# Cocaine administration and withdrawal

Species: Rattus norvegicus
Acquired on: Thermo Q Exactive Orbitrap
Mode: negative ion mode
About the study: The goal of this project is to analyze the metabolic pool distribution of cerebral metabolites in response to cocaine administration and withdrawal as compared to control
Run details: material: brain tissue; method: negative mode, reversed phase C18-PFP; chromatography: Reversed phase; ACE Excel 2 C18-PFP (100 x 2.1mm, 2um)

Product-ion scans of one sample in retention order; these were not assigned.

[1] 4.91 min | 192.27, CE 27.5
191.24	100
192.16	17

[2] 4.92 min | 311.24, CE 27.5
293.22	100
171.03	10
294.21	10
211.05	6
267.10	5
139.14	5
193.09	4

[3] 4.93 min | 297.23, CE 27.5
150.99	100
225.05	41
179.12	4
241.14	4
269.09	3
96.92	3
133.12	2
253.23	2

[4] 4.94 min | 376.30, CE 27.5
358.18	100
343.26	82
360.26	36
359.49	33
314.20	27
301.09	26
357.07	22
344.27	20
332.24	16
257.23	16

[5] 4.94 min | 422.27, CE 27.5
316.11	100
123.95	45
256.05	32
232.08	22
203.05	20
317.07	14
257.05	4
314.24	4
150.86	4
229.06	4

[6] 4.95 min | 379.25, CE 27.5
335.11	100
334.18	46
361.33	41
336.25	34
306.27	30
360.27	26
299.28	19
345.81	17
234.17	16
333.19	15

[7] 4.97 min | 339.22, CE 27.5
277.22	100
321.18	47
265.05	21
278.27	20
322.29	10
221.16	4
295.26	3
237.18	3
252.95	2

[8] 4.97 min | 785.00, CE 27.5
562.31	100
740.26	59
449.08	49
765.79	46
741.20	45
722.04	44
753.08	42
767.51	41
771.28	36
770.43	34

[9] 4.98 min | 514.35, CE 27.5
514.25	100
353.20	8
496.30	5
354.27	2
371.47	2
497.44	2
430.35	2
495.58	1
414.31	1
469.21	1

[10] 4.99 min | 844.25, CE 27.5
782.63	100
723.52	68
697.50	37
379.27	16
724.44	13
767.59	10
781.81	8
825.59	5
799.41	4
827.68	3

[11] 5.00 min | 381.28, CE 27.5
338.32	100
319.42	91
295.44	88
316.99	68
337.08	56
291.38	56
300.48	50
307.34	47
362.22	46
364.56	45

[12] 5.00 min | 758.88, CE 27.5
379.31	100
713.44	16
671.77	14
475.05	13
717.19	13
672.72	13
279.34	12
739.79	11
380.29	10
721.53	9

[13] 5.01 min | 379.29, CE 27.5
298.04	100
260.06	74
361.09	69
118.95	51
336.18	46
236.04	27
326.83	21
335.09	18
243.17	17
350.42	14

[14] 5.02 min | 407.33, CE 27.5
345.24	100
343.30	85
346.24	27
344.42	26
353.27	15
289.32	13
371.25	13
327.30	10
389.34	8
325.24	7

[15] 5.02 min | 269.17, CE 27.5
251.07	100
223.17	38
169.00	25
249.17	14
252.22	9
195.10	8
225.21	8
197.15	6
224.19	6
171.07	5

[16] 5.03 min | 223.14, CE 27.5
141.07	100
96.11	16
124.02	11
205.24	10
195.11	4
98.03	3
223.14	3

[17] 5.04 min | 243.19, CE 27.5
197.08	100
141.09	13
225.14	11
207.20	8
223.13	7
85.07	3
199.20	2
198.11	2

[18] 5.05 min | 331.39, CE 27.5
313.31	100
314.29	23
331.30	5

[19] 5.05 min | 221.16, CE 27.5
177.13	100
203.14	9
123.09	5

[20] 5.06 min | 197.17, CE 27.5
197.12	100
179.09	20
164.99	4
153.04	2
82.98	2
179.99	1
181.05	1
154.11	1

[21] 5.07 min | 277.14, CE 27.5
233.04	100
205.23	62

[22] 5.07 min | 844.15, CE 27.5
782.50	100
723.44	61
697.48	32
724.45	13
767.47	10
828.87	5
830.58	4
753.34	4
825.21	3
768.63	2

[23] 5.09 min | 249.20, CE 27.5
205.14	100
206.25	10

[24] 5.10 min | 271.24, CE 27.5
253.23	100
225.13	79
226.18	25
254.17	17
252.35	13
143.09	6
155.16	5
144.05	4
251.01	3
227.22	3

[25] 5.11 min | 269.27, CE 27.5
251.12	100
225.15	87
143.02	78
125.02	18
141.10	17
171.08	15
226.24	12
252.22	10
223.28	7
144.12	5

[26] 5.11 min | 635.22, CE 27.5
407.21	100
481.30	25
543.28	16
408.30	13
463.33	12
307.04	10
381.05	6
253.33	4
482.26	4
226.98	3

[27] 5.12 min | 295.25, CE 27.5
277.22	100
185.12	32
195.07	19
183.06	18
251.26	15
207.21	14
278.26	13
235.29	10
179.08	9
171.09	5

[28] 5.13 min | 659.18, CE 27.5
431.18	100
505.29	24
432.33	14
487.22	12
567.40	12
244.99	10
481.29	10
306.95	7
329.04	6
506.21	5

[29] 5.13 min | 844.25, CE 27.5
782.43	100
723.45	61
697.40	30
724.50	12
767.39	8
768.57	3

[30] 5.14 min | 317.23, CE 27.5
253.24	100
273.07	67
152.90	23
199.01	16
254.21	13
299.27	6
255.21	3
226.99	2
